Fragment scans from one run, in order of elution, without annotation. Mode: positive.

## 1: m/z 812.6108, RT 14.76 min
Product m/z	I(rel) %
104.102	57.5
120.075	52.5
130.055	60.0
300.866	46.2
338.264	43.8
453.388	51.3
482.013	57.5
535.885	50.0
542.311	100.0
774.521	46.2

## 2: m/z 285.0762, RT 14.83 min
Product m/z	I(rel) %
89.036	5.2
118.063	7.1
119.068	4.8
122.999	4.9
138.991	6.4
226.889	5.0
253.918	7.1
257.098	6.8
259.091	9.4
285.078	100.0

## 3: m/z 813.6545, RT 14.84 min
Product m/z	I(rel) %
284.191	35.5
332.147	40.9
393.969	53.8
508.296	51.6
534.827	47.3
542.326	57.0
546.300	35.5
577.878	51.6
740.024	41.9
813.657	100.0

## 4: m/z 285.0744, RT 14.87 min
Product m/z	I(rel) %
89.033	3.2
105.066	3.5
106.069	3.7
107.062	3.3
119.069	3.8
125.009	6.9
142.020	3.5
257.075	9.8
258.071	2.9
285.078	100.0

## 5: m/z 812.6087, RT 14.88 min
Product m/z	I(rel) %
265.048	81.3
359.938	91.7
410.441	87.5
467.344	87.5
593.287	100.0
606.685	100.0
621.793	87.5
628.529	91.7
748.321	87.5
778.856	89.6

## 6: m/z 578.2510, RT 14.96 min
Product m/z	I(rel) %
124.996	19.2
302.033	18.8
320.008	20.8
322.016	100.0
323.009	34.1
333.156	18.0
346.053	32.9
349.910	19.6
361.282	23.5
374.042	23.5

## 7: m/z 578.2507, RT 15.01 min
Product m/z	I(rel) %
102.048	20.8
104.106	22.2
258.996	21.2
294.006	21.2
322.005	100.0
352.077	20.8
393.850	20.8
418.002	32.5
421.842	23.6
510.862	20.8

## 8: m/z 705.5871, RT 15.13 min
Product m/z	I(rel) %
124.995	51.7
262.771	36.4
313.952	31.8
345.997	32.5
381.722	33.1
458.138	30.5
501.888	33.1
527.860	32.5
649.866	31.1
703.581	100.0

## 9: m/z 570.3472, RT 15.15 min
Product m/z	I(rel) %
104.112	100.0
124.998	97.2
184.066	50.0
327.854	42.6
343.973	39.8
391.840	49.1
412.965	63.0
509.909	45.4
528.947	44.4
552.359	79.6

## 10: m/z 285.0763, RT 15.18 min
Product m/z	I(rel) %
117.053	5.1
119.064	6.4
125.016	4.1
131.070	3.3
153.035	3.6
158.989	4.2
257.083	3.6
267.241	3.3
268.038	3.4
285.075	100.0

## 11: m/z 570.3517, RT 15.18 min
Product m/z	I(rel) %
104.105	27.3
207.988	5.9
271.215	7.6
302.085	6.7
349.117	9.7
376.016	6.5
440.924	6.4
445.053	6.5
534.884	6.0
570.354	100.0

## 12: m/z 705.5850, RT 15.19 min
Product m/z	I(rel) %
102.087	10.3
125.000	13.0
264.261	5.7
276.981	6.3
297.854	5.9
331.155	5.7
405.206	6.3
625.815	6.1
661.800	6.4
705.588	100.0

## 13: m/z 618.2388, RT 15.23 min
Product m/z	I(rel) %
104.106	32.4
289.972	6.8
459.244	9.9
479.319	7.8
496.318	11.7
518.312	27.1
519.311	11.2
563.248	7.9
616.220	6.5
618.239	100.0

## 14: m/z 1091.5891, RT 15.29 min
Product m/z	I(rel) %
104.104	29.5
478.324	9.1
496.336	100.0
497.340	20.3
498.340	9.2
518.327	5.5
519.317	4.4
1055.574	3.5
1091.584	21.0

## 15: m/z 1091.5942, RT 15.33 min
Product m/z	I(rel) %
104.105	36.6
478.328	8.7
479.331	4.1
496.336	100.0
497.336	28.1
498.330	4.2
518.321	8.4
534.289	4.3
1055.553	7.0
1091.587	21.9

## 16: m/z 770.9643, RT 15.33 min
Product m/z	I(rel) %
104.104	37.9
282.007	4.3
361.969	3.2
459.240	3.4
478.324	11.0
496.335	100.0
497.339	22.7
518.308	4.2
534.289	8.8

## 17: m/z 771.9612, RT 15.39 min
Product m/z	I(rel) %
104.105	86.4
105.108	18.8
124.995	19.9
282.009	13.6
313.271	14.7
478.321	25.0
496.341	100.0
497.345	79.1
534.278	16.1
578.241	14.0

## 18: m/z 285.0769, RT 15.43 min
Product m/z	I(rel) %
91.047	6.8
117.049	4.3
118.069	4.3
119.068	5.1
125.025	3.1
131.935	3.2
141.012	3.2
154.038	3.6
165.072	4.5
285.075	100.0

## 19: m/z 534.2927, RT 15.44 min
Product m/z	I(rel) %
105.123	28.8
320.874	25.9
373.903	26.5
391.306	24.7
429.909	27.1
458.488	32.3
475.227	58.3
476.219	28.2
517.238	26.5
534.288	100.0

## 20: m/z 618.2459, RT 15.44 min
Product m/z	I(rel) %
102.087	11.3
104.099	8.1
105.107	11.6
319.954	6.1
323.133	6.7
478.303	9.0
486.018	8.1
518.327	13.2
580.259	7.0
618.240	100.0

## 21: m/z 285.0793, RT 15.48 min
Product m/z	I(rel) %
91.046	7.8
95.079	4.6
102.029	4.2
104.043	4.2
117.051	8.6
119.085	3.8
193.080	4.8
241.050	3.8
258.077	4.9
285.079	100.0

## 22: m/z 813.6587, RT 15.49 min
Product m/z	I(rel) %
104.109	100.0
124.991	95.7
270.974	55.3
351.063	41.5
361.993	39.3
368.026	51.0
519.234	44.7
523.083	41.5
591.037	44.7
675.796	40.4

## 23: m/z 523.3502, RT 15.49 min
Product m/z	I(rel) %
98.978	25.6
104.101	100.0
107.078	25.6
124.993	85.1
184.062	19.5
339.293	22.3
370.836	21.4
447.137	22.8
504.326	26.0
523.354	94.4

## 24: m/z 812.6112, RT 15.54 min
Product m/z	I(rel) %
104.101	100.0
120.079	88.9
124.984	83.3
367.897	83.3
458.110	77.8
496.349	74.1
534.207	77.8
579.750	81.5
679.023	75.9
784.610	74.1

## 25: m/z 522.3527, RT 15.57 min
Product m/z	I(rel) %
104.103	22.8
116.980	18.7
124.998	69.3
184.072	36.5
388.840	19.5
404.923	21.6
414.105	15.8
459.815	24.9
504.313	19.9
522.345	100.0

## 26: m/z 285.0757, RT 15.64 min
Product m/z	I(rel) %
91.050	3.3
105.059	3.7
118.053	3.7
119.083	7.2
125.009	6.4
129.020	4.8
139.036	5.0
257.083	7.9
258.077	3.5
285.075	100.0

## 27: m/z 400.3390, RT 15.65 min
Product m/z	I(rel) %
98.975	40.2
259.069	34.7
283.256	31.5
302.006	30.7
319.179	29.1
337.291	38.6
341.277	100.0
343.277	43.3
382.385	29.9
383.958	29.9

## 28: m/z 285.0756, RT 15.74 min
Product m/z	I(rel) %
98.989	5.5
117.054	5.5
125.003	3.0
127.024	4.0
153.038	3.4
188.837	3.0
207.032	3.1
257.064	2.7
258.074	3.7
285.077	100.0

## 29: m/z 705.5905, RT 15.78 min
Product m/z	I(rel) %
102.090	55.7
113.110	60.3
124.999	100.0
185.083	51.1
321.069	59.1
403.848	55.7
522.342	59.1
546.172	50.0
669.884	51.1
672.391	48.9

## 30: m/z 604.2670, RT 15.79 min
Product m/z	I(rel) %
156.965	25.8
279.063	47.3
282.011	24.7
322.007	100.0
340.155	26.9
343.187	28.5
436.269	29.0
450.272	30.1
485.130	45.2
581.925	29.0

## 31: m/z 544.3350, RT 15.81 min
Product m/z	I(rel) %
104.102	34.3
109.061	6.4
269.166	4.1
279.067	4.2
339.276	4.1
387.836	3.9
482.740	4.1
485.257	81.8
486.262	27.3
544.328	100.0

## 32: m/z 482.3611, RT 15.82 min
Product m/z	I(rel) %
98.978	7.8
104.104	34.1
105.099	3.7
118.979	2.3
124.999	7.4
229.034	2.1
355.809	2.3
479.792	1.7
480.342	24.5
482.354	100.0

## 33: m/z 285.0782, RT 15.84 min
Product m/z	I(rel) %
91.046	3.4
104.043	2.3
104.111	3.1
105.025	4.9
116.044	2.4
117.056	6.8
118.075	2.9
143.062	3.4
152.022	2.6
285.075	100.0

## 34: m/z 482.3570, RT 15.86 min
Product m/z	I(rel) %
98.980	7.3
104.104	71.1
105.105	3.1
107.083	3.1
124.994	10.3
339.291	3.8
341.997	3.3
344.953	4.8
480.339	84.1
482.358	100.0

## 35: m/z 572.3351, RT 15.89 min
Product m/z	I(rel) %
86.090	36.4
98.975	38.8
104.108	41.9
158.999	33.3
340.156	34.1
442.105	35.7
453.881	37.2
526.139	34.9
535.212	34.1
572.337	100.0

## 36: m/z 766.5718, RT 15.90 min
Product m/z	I(rel) %
105.064	10.9
115.044	13.8
250.984	12.0
355.221	13.5
360.143	12.7
362.931	11.2
437.081	13.2
627.499	10.9
707.835	10.9
766.566	100.0

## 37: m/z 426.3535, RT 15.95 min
Product m/z	I(rel) %
110.105	3.8
278.223	3.3
283.239	3.0
287.074	3.2
297.232	3.5
334.968	3.2
353.163	2.9
367.273	8.0
368.352	3.5
426.353	100.0

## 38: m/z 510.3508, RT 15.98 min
Product m/z	I(rel) %
104.112	15.0
125.003	23.7
324.132	6.0
329.006	6.0
346.012	6.4
425.220	6.4
492.338	24.8
493.343	7.5
494.174	6.7
510.348	100.0

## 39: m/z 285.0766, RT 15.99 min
Product m/z	I(rel) %
104.047	4.8
117.054	3.1
118.058	5.8
139.005	2.4
154.069	3.3
193.083	2.8
254.027	2.4
257.091	2.7
259.068	5.5
285.079	100.0

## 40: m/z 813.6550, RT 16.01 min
Product m/z	I(rel) %
104.098	45.3
295.112	50.0
305.982	47.7
456.009	47.7
535.976	46.5
544.304	54.6
545.361	45.3
604.276	48.8
762.972	50.0
796.488	100.0

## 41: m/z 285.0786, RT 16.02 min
Product m/z	I(rel) %
91.047	2.6
104.051	2.4
116.041	3.2
118.071	2.6
119.072	1.7
125.006	2.8
125.979	1.7
143.110	2.6
240.047	1.9
285.076	100.0

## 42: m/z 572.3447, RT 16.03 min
Product m/z	I(rel) %
104.097	16.2
125.005	9.0
140.107	9.4
289.057	8.7
315.840	9.6
419.758	9.6
444.832	11.1
504.952	9.4
555.339	19.0
572.353	100.0

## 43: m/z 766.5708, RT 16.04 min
Product m/z	I(rel) %
98.974	8.7
261.880	9.6
314.178	10.5
352.883	8.7
406.089	8.7
423.944	8.5
532.947	8.5
581.398	12.0
614.984	8.9
766.569	100.0

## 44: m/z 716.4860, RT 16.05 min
Product m/z	I(rel) %
125.002	8.5
346.989	6.6
408.768	8.4
413.920	6.3
425.813	8.2
599.946	8.1
607.863	8.1
638.554	7.1
714.446	10.8
716.475	100.0

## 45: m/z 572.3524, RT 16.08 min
Product m/z	I(rel) %
104.096	41.2
125.001	18.0
272.047	13.8
369.974	10.9
371.219	13.3
380.074	13.1
452.976	10.9
467.228	11.9
507.819	14.3
572.355	100.0

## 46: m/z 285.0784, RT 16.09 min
Product m/z	I(rel) %
98.956	3.2
100.986	1.8
104.042	2.9
115.006	2.5
117.050	6.0
118.053	3.6
125.011	8.8
147.066	3.3
165.019	2.6
285.076	100.0

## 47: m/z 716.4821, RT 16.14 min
Product m/z	I(rel) %
104.107	5.9
129.092	5.6
479.103	6.4
519.828	6.2
649.989	6.0
674.185	6.0
708.478	5.6
714.519	8.4
714.659	5.8
716.474	100.0

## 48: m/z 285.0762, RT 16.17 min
Product m/z	I(rel) %
103.046	3.9
117.053	4.8
118.064	4.3
124.000	4.0
125.008	5.9
154.040	7.3
194.096	4.1
257.078	7.4
258.088	3.9
285.073	100.0

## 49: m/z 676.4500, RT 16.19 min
Product m/z	I(rel) %
104.103	13.7
109.091	8.2
124.995	18.3
351.937	12.0
424.970	7.8
555.717	8.0
557.988	8.2
644.833	8.6
674.447	58.6
676.450	100.0

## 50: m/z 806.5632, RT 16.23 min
Product m/z	I(rel) %
86.093	14.1
125.025	15.0
426.874	13.4
491.674	13.7
570.824	14.1
641.107	14.4
695.162	14.7
747.492	21.4
748.496	16.3
806.571	100.0

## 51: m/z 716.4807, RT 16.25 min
Product m/z	I(rel) %
288.974	10.2
293.994	10.2
307.180	9.2
312.745	10.0
379.206	9.4
431.899	9.4
479.219	9.2
650.586	11.9
714.442	9.6
716.484	100.0

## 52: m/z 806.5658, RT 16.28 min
Product m/z	I(rel) %
97.088	50.0
104.113	65.8
268.159	54.9
299.204	48.7
303.136	67.0
489.357	43.9
493.162	52.4
654.215	51.2
747.486	100.0
778.497	69.5

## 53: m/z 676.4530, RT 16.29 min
Product m/z	I(rel) %
124.996	21.9
309.942	10.1
411.020	8.9
505.300	10.3
517.610	10.3
563.117	13.2
564.273	13.0
657.486	8.9
674.440	44.8
676.460	100.0

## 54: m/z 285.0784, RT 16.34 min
Product m/z	I(rel) %
98.977	3.2
105.050	3.0
116.039	1.1
119.077	9.5
125.015	3.2
139.017	2.1
257.115	8.5
259.083	3.3
268.256	3.3
285.077	100.0

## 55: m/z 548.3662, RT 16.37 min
Product m/z	I(rel) %
104.101	28.5
124.994	4.6
350.889	4.2
394.943	5.1
414.294	14.3
415.309	5.6
416.296	5.4
530.348	15.4
531.376	5.0
548.369	100.0

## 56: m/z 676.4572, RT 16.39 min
Product m/z	I(rel) %
125.007	18.5
250.991	20.9
287.068	20.4
342.030	21.8
499.883	21.8
500.377	20.4
520.976	23.8
588.170	27.2
626.464	23.8
674.434	100.0

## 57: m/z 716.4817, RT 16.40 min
Product m/z	I(rel) %
98.975	6.7
124.996	17.0
184.070	7.5
472.872	7.5
476.550	6.2
604.271	7.6
611.939	5.8
655.413	7.3
714.500	8.7
716.486	100.0

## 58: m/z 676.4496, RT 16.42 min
Product m/z	I(rel) %
95.080	7.4
124.998	5.6
284.030	5.6
393.987	7.8
396.178	5.9
438.985	5.4
478.794	6.9
599.856	5.4
674.436	33.5
676.452	100.0

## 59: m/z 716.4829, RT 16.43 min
Product m/z	I(rel) %
104.100	12.6
185.084	7.4
341.019	6.4
444.827	9.2
485.902	6.7
602.066	8.1
611.026	6.4
632.968	7.4
691.711	8.0
716.485	100.0

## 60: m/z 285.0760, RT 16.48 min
Product m/z	I(rel) %
90.041	3.6
106.066	3.1
116.044	5.9
116.973	3.3
117.075	2.3
118.066	11.7
125.008	2.1
257.081	4.8
259.073	3.4
285.075	100.0

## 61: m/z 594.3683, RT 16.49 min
Product m/z	I(rel) %
98.986	15.4
105.025	12.5
124.992	37.4
204.254	11.0
280.838	15.7
395.888	11.9
457.090	14.8
466.761	11.9
529.798	11.3
594.373	100.0

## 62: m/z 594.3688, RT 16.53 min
Product m/z	I(rel) %
280.012	60.6
294.062	60.6
349.873	60.6
412.246	57.6
449.060	100.0
464.145	69.7
478.322	60.6
489.932	65.2
494.338	63.7
576.061	56.0

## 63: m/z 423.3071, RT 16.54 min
Product m/z	I(rel) %
95.080	100.0
272.049	85.0
287.850	52.5
321.132	95.0
332.262	50.0
357.203	82.5
367.277	90.0
376.264	75.0
407.348	62.5
421.134	47.5

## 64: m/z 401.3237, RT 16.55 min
Product m/z	I(rel) %
98.957	28.4
124.090	22.5
243.223	14.2
277.214	100.0
278.208	24.3
283.253	31.4
295.231	51.5
296.230	28.4
297.926	20.7
383.155	18.3

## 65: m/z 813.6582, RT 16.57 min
Product m/z	I(rel) %
124.993	100.0
184.078	43.4
265.277	39.8
340.948	42.2
416.951	44.6
600.257	42.2
715.919	38.6
754.961	43.4
795.389	33.7
799.652	45.8

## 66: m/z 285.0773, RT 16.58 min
Product m/z	I(rel) %
102.955	3.7
113.014	3.7
118.061	4.1
119.068	5.7
154.051	3.6
181.786	4.5
257.078	3.3
265.264	4.7
270.026	4.1
285.077	100.0

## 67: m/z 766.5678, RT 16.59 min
Product m/z	I(rel) %
98.087	8.8
303.108	9.5
401.814	6.9
462.946	7.1
521.431	8.4
614.640	9.0
629.540	7.9
689.883	7.5
764.598	7.3
766.565	100.0

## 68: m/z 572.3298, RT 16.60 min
Product m/z	I(rel) %
124.997	57.9
337.225	29.0
364.023	22.1
414.293	23.7
424.311	23.7
430.869	23.7
447.891	25.3
500.993	22.6
545.583	30.0
572.332	100.0

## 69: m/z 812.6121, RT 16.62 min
Product m/z	I(rel) %
124.996	39.9
184.088	46.0
326.094	22.2
415.843	24.7
424.304	20.2
491.080	20.7
503.398	21.2
795.661	21.7
810.953	19.2
812.619	100.0

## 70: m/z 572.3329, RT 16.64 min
Product m/z	I(rel) %
311.248	98.3
371.356	87.7
383.222	77.2
400.912	91.2
415.918	71.9
508.858	100.0
512.876	77.2
535.111	89.5
553.896	75.5
559.224	84.2

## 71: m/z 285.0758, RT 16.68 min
Product m/z	I(rel) %
91.047	4.4
115.958	4.2
118.062	5.5
119.093	4.4
125.009	4.3
152.074	3.8
257.079	9.7
258.112	3.4
259.076	4.2
285.079	100.0

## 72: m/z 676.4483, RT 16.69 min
Product m/z	I(rel) %
125.004	14.0
295.034	6.2
324.026	6.4
352.016	6.1
371.002	7.1
375.962	6.8
506.234	7.6
674.449	41.4
674.622	6.8
676.448	100.0

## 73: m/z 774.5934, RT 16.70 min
Product m/z	I(rel) %
104.104	100.0
184.063	21.6
250.998	29.0
284.007	22.2
292.334	22.2
389.141	25.3
493.373	22.8
496.325	20.4
615.742	23.5
728.434	26.5

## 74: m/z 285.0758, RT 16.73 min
Product m/z	I(rel) %
116.038	3.7
137.999	3.6
140.024	3.7
143.061	3.4
193.091	3.7
194.059	3.2
219.142	3.0
257.071	4.3
259.080	3.2
285.077	100.0

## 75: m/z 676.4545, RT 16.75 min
Product m/z	I(rel) %
98.987	6.6
104.107	8.4
124.995	10.4
184.071	11.9
464.288	6.9
561.107	6.3
658.438	6.1
661.461	6.5
674.439	30.1
676.451	100.0

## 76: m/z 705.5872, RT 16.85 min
Product m/z	I(rel) %
125.000	10.6
299.101	6.6
329.951	6.6
341.860	6.8
367.308	8.3
423.298	7.3
450.047	5.5
702.455	9.2
703.524	13.7
705.586	100.0

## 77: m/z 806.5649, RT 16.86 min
Product m/z	I(rel) %
284.000	14.0
352.092	14.3
378.088	15.0
461.259	12.3
466.245	23.3
521.036	12.0
653.224	15.3
748.469	18.6
779.892	14.3
806.566	100.0

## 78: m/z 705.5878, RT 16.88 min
Product m/z	I(rel) %
79.966	5.6
104.096	8.5
107.085	4.8
184.062	9.8
312.877	5.0
414.144	5.0
439.183	5.7
555.275	6.9
703.544	18.5
705.586	100.0

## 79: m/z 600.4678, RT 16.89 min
Product m/z	I(rel) %
96.918	12.9
128.069	9.9
344.933	10.1
395.991	10.4
415.244	100.0
416.250	24.6
417.253	19.2
478.964	9.9
514.876	10.9
600.464	40.5

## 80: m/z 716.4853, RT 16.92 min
Product m/z	I(rel) %
86.092	5.1
121.094	4.7
124.996	8.0
279.190	5.3
480.785	5.3
547.311	6.6
607.860	5.2
684.370	4.9
714.471	9.3
716.476	100.0

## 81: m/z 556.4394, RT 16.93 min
Product m/z	I(rel) %
91.068	23.8
113.116	21.5
277.011	26.6
324.060	88.8
325.045	30.4
368.054	39.7
371.221	100.0
372.241	30.8
415.279	28.0
474.914	22.9

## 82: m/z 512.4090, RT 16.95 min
Product m/z	I(rel) %
95.076	24.9
100.094	26.6
106.059	29.0
290.930	30.8
327.202	100.0
354.023	30.8
368.101	25.4
388.924	27.8
414.286	32.5
495.487	27.8

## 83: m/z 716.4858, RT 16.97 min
Product m/z	I(rel) %
125.011	6.4
184.101	8.4
306.307	6.2
325.002	7.8
564.867	6.4
598.137	6.6
643.581	7.7
677.008	6.9
714.456	12.7
716.476	100.0

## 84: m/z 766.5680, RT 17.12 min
Product m/z	I(rel) %
184.096	8.7
352.965	6.0
449.797	5.5
488.146	5.0
490.744	5.5
528.531	5.2
544.514	7.2
546.346	15.9
725.818	5.2
766.568	100.0

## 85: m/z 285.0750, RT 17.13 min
Product m/z	I(rel) %
105.030	3.7
117.058	5.5
125.014	5.9
126.006	3.7
150.984	3.1
165.067	3.5
193.091	3.6
222.100	3.3
257.075	3.3
285.078	100.0

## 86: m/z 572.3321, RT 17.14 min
Product m/z	I(rel) %
98.980	20.4
104.103	11.6
124.992	16.9
184.116	9.3
303.839	10.3
432.877	10.1
443.246	12.1
510.855	10.3
511.050	12.6
572.331	100.0

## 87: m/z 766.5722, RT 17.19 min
Product m/z	I(rel) %
98.981	5.7
104.100	6.4
184.064	6.1
267.001	7.0
384.206	5.4
506.327	5.5
671.917	6.0
758.554	5.9
762.031	5.5
766.571	100.0

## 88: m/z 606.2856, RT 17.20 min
Product m/z	I(rel) %
86.094	29.6
102.091	34.0
231.066	35.2
322.009	100.0
323.002	36.5
330.837	33.3
340.000	28.9
435.361	27.7
472.856	27.7
503.135	28.3

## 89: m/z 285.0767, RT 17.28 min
Product m/z	I(rel) %
91.043	9.4
98.076	4.0
105.045	3.5
113.014	2.7
114.018	3.4
116.050	3.6
125.072	5.5
192.079	3.2
257.072	5.9
285.078	100.0

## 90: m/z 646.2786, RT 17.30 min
Product m/z	I(rel) %
104.099	17.4
277.964	9.9
305.971	10.1
331.910	10.6
333.897	11.0
418.040	9.4
459.270	17.4
506.343	17.7
584.294	9.9
646.283	100.0

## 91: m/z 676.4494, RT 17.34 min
Product m/z	I(rel) %
104.106	4.7
124.994	4.1
184.067	4.7
527.388	3.5
546.341	4.6
585.131	3.5
661.432	4.7
669.673	3.6
674.435	22.0
676.451	100.0

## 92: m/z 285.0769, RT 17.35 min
Product m/z	I(rel) %
90.050	3.0
91.047	7.8
105.035	3.5
111.124	2.2
117.056	3.5
118.064	6.4
140.998	3.9
158.986	3.3
257.108	5.6
285.076	100.0

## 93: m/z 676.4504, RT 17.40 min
Product m/z	I(rel) %
104.102	15.2
124.998	11.1
184.071	6.4
281.127	4.9
287.251	4.4
301.110	4.3
418.479	4.5
455.965	4.8
674.436	42.7
676.456	100.0

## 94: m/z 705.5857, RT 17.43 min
Product m/z	I(rel) %
184.069	16.1
340.361	8.5
342.840	8.9
386.184	8.3
460.845	9.3
546.331	9.1
644.658	8.3
702.480	20.9
703.517	17.9
705.578	100.0

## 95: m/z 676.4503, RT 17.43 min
Product m/z	I(rel) %
86.094	6.2
124.998	8.3
184.067	16.4
278.921	7.0
371.208	5.4
465.308	6.2
546.347	6.2
662.773	8.0
674.442	49.6
676.457	100.0

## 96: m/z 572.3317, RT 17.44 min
Product m/z	I(rel) %
125.000	45.5
184.075	13.8
192.085	11.5
286.106	14.1
420.934	15.7
479.240	16.0
488.184	18.6
500.896	14.1
514.275	11.9
572.323	100.0

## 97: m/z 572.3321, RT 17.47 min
Product m/z	I(rel) %
124.997	51.8
184.067	20.2
286.101	11.3
313.253	13.1
366.212	10.4
399.906	14.3
459.955	11.0
478.505	15.5
532.869	12.2
572.328	100.0

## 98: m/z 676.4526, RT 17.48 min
Product m/z	I(rel) %
125.000	16.1
184.142	4.7
339.284	5.2
384.146	6.3
411.294	5.5
464.281	5.4
523.264	6.1
538.910	5.1
674.443	35.2
676.454	100.0

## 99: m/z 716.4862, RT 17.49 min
Product m/z	I(rel) %
104.106	9.3
124.989	6.0
319.315	4.4
481.836	5.1
488.182	5.8
577.495	5.7
605.819	6.0
654.054	5.0
712.652	4.3
716.479	100.0

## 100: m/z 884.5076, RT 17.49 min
Product m/z	I(rel) %
121.104	67.7
264.937	56.9
266.983	53.9
497.886	70.8
504.335	78.5
555.064	60.0
570.490	56.9
699.127	55.4
718.494	64.6
868.552	100.0

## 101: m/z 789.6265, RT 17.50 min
Product m/z	I(rel) %
124.996	14.3
401.026	13.9
408.175	15.4
468.075	14.3
589.033	17.1
651.547	30.3
652.537	21.1
680.019	19.6
735.562	16.8
789.628	100.0

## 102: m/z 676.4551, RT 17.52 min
Product m/z	I(rel) %
105.100	5.1
124.996	11.6
258.104	4.1
360.935	4.3
516.887	3.9
548.787	4.7
577.757	5.3
673.086	4.0
674.432	33.6
676.448	100.0

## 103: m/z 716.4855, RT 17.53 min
Product m/z	I(rel) %
104.117	5.1
339.288	5.5
353.022	5.1
354.949	7.6
452.230	6.2
456.877	4.5
483.259	4.5
504.351	5.1
518.270	5.0
716.478	100.0

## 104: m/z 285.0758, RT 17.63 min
Product m/z	I(rel) %
98.983	5.3
104.046	4.2
115.066	4.7
118.067	8.1
119.069	4.7
125.014	6.3
127.010	4.6
151.016	5.3
156.036	5.1
285.079	100.0

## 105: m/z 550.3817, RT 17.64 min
Product m/z	I(rel) %
98.979	12.4
104.108	12.2
106.056	7.3
124.993	9.8
128.011	7.6
137.090	7.5
348.025	6.3
357.045	8.1
548.367	9.3
550.381	100.0

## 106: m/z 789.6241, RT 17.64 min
Product m/z	I(rel) %
129.049	44.2
194.188	48.8
399.030	47.7
560.827	41.9
605.573	50.0
651.539	100.0
671.005	39.5
720.027	47.7
774.101	45.4
774.982	40.7

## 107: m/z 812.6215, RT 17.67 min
Product m/z	I(rel) %
120.075	34.2
124.997	100.0
129.104	35.9
184.076	42.7
503.355	42.7
526.390	34.2
580.545	45.3
643.587	39.3
662.609	41.0
767.556	35.9

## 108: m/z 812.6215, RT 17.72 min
Product m/z	I(rel) %
124.998	100.0
184.076	42.1
319.936	36.4
331.069	34.7
338.192	45.5
572.311	39.7
598.244	33.0
628.586	40.5
641.222	39.7
666.454	38.0

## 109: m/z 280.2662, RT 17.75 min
Product m/z	I(rel) %
91.045	33.9
92.050	34.6
95.081	44.1
105.072	100.0
107.085	35.4
110.103	48.8
114.086	38.6
125.092	35.4
199.167	35.4
263.232	60.6

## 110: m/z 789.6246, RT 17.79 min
Product m/z	I(rel) %
125.022	28.4
186.071	37.1
282.005	26.3
435.297	39.2
494.139	29.7
591.346	100.0
593.375	29.7
599.327	29.1
651.527	89.9
652.522	89.2

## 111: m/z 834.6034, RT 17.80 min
Product m/z	I(rel) %
283.996	31.4
285.996	40.2
311.197	44.1
401.189	28.4
491.110	32.3
780.444	30.4
783.406	26.5
800.413	31.4
824.540	26.5
834.597	100.0

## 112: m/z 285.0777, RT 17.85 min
Product m/z	I(rel) %
91.049	4.7
100.029	3.5
117.055	9.3
122.996	4.3
125.009	6.1
138.995	2.8
155.063	2.4
165.067	2.5
257.078	4.9
285.075	100.0

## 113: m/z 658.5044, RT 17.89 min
Product m/z	I(rel) %
105.068	5.2
133.080	8.1
184.088	5.1
335.396	4.5
371.206	4.4
459.274	100.0
460.270	13.6
460.416	4.2
641.489	9.2
658.510	66.1

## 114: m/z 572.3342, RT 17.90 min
Product m/z	I(rel) %
119.084	10.9
124.990	19.3
327.198	21.9
371.224	100.0
372.217	11.6
373.219	10.1
442.852	10.5
527.333	10.3
553.412	11.4
570.447	25.6

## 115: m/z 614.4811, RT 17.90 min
Product m/z	I(rel) %
337.267	9.4
338.282	5.3
415.254	100.0
416.250	25.6
443.901	5.3
467.220	5.2
579.279	5.7
597.460	8.6
604.171	5.8
614.472	61.1

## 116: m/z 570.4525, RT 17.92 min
Product m/z	I(rel) %
104.102	10.2
105.075	7.1
112.019	5.9
124.993	9.8
133.081	6.1
283.166	8.2
371.227	100.0
372.223	22.7
553.411	10.1
554.461	6.4

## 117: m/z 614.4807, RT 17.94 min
Product m/z	I(rel) %
327.199	5.8
328.211	6.3
337.262	11.2
380.939	6.0
397.286	5.5
415.248	100.0
416.254	29.2
417.262	6.0
477.752	5.2
597.440	5.5

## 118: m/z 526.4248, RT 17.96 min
Product m/z	I(rel) %
99.085	5.5
104.103	6.6
133.084	5.2
324.135	7.5
327.199	100.0
328.202	17.3
387.248	4.6
481.920	4.6
509.389	7.1
524.381	11.6

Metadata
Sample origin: Homo sapiens
Acquired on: micrOTOF-Q II
Study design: Hospitalized patients with moderate or severe COVID-19 were enrolled in a randomized trial of chloroquine plus placebo versus chloroquine plus colchicine. Blood samples were profiled by LC-MS metabolomics to describe the clinical profile and systemic inflammation.
Method: reverse phase C18, ESI positive, micrOTOF-Q II
Extract: acetonitrile-methanol (1:1)
Material: blood
Clinical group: COVID-19 (SARS-CoV-2), hospitalized
Data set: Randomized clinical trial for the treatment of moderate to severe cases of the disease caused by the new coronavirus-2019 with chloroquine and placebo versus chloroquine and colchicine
